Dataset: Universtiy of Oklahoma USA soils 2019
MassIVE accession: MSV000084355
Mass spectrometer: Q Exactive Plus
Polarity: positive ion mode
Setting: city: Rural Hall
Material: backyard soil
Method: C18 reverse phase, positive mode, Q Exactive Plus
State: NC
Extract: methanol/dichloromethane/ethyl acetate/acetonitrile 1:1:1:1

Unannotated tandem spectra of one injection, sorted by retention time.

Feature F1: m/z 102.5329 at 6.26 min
88.0235 24
79.0183 42
70.0130 8
56.9655 100

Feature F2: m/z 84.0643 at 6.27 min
56.0502 100

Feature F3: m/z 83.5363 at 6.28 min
70.9833 73
56.0501 100

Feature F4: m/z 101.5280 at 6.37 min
88.0235 18
79.0183 47
70.0131 15
59.0610 5
56.9655 100

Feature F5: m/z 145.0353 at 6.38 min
145.0351 22
140.0297 2
122.0193 100
121.9662 21
120.0240 3
104.0091 4
103.9559 2
97.0079 13
84.9600 4
78.9975 7
62.9296 7
60.9872 3

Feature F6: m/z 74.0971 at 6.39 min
74.0969 100
57.0704 2
57.0341 9
56.0502 17
51.9644 1

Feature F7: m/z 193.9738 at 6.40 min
176.0703 3
170.9577 2
135.0440 100
107.0493 19
58.0658 28

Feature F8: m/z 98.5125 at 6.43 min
57.0454 2
56.9655 100

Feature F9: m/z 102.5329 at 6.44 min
88.0236 19
79.0184 35
70.0130 12
56.9655 100

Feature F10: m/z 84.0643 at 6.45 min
71.0038 7
71.0005 6
58.9489 4
58.9456 4
57.9417 4
56.0502 100
53.0224 4

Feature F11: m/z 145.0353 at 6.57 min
145.0350 24
140.0298 3
122.0193 100
121.9662 28
104.0089 4
103.9559 3
97.0080 13
84.9602 4
78.9975 7
71.0609 2
62.9297 15
60.9872 3

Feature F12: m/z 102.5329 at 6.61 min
88.0237 9
79.0184 35
71.8966 4
70.0133 14
56.9655 100
